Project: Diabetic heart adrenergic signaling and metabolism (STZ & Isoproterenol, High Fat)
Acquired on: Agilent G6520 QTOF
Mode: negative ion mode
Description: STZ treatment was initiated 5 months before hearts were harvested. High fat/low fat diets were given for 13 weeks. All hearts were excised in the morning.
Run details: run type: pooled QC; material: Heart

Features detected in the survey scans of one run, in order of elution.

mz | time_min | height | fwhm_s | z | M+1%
112.979 | 4.78 | 9.2e2 | 13 | - | -
195.128 | 4.81 | 2.7e3 | 19 | - | -
899.464 | 4.81 | 1.7e3 | 65 | - | -
190.008 | 4.83 | 4.5e3 | 76 | - | -
900.461 | 4.83 | 2.5e3 | 60 | 1 | 53
359.111 | 4.83 | 9.7e2 | 5 | - | -
341.060 | 4.84 | 3.5e3 | 48 | - | -
147.036 | 4.84 | 3.0e3 | 29 | - | -
570.443 | 4.84 | 1.4e3 | 59 | 1 | 41
317.109 | 4.84 | 1.0e3 | 23 | - | -
821.506 | 4.84 | 8.5e2 | 24 | - | -
189.013 | 4.84 | 8.4e2 | 57 | - | -
940.561 | 4.86 | 2.2e3 | 28 | 1 | 54
267.212 | 4.86 | 9.7e2 | 9 | - | -
391.271 | 4.86 | 8.8e2 | 31 | - | -
186.147 | 4.88 | 1.2e3 | 15 | - | -
1031.522 | 4.88 | 8.4e2 | 46 | - | -
311.276 | 4.89 | 1.5e3 | 9 | - | -
228.070 | 4.91 | 3.2e3 | 27 | - | -
995.549 | 4.91 | 1.8e3 | 56 | - | -
285.091 | 4.93 | 2.6e3 | 33 | - | -
224.155 | 4.93 | 1.1e3 | 20 | - | -
236.094 | 4.94 | 2.2e3 | 17 | - | -
98.001 | 4.94 | 1.2e3 | 36 | - | -
1089.641 | 4.94 | 1.1e3 | 54 | - | -
254.208 | 4.94 | 1.1e3 | 40 | - | -
1121.983 | 4.94 | 9.2e2 | 67 | - | -
220.135 | 4.96 | 1.8e3 | 15 | - | -
239.062 | 4.96 | 1.4e3 | 14 | - | -
836.514 | 4.98 | 4.5e3 | 113 | - | -
436.147 | 4.98 | 3.6e3 | 64 | - | -
237.138 | 4.98 | 2.4e3 | 18 | - | -
267.149 | 4.98 | 1.5e3 | 7 | - | -
337.223 | 4.98 | 9.9e2 | 32 | - | -
737.500 | 4.98 | 9.7e2 | 16 | - | -
337.294 | 4.98 | 9.6e2 | 39 | - | -
271.215 | 4.99 | 4.7e3 | 21 | 1 | 21
310.111 | 4.99 | 2.4e3 | 28 | - | -
168.009 | 4.99 | 1.2e3 | 49 | - | -
452.120 | 4.99 | 1.2e3 | 47 | - | -
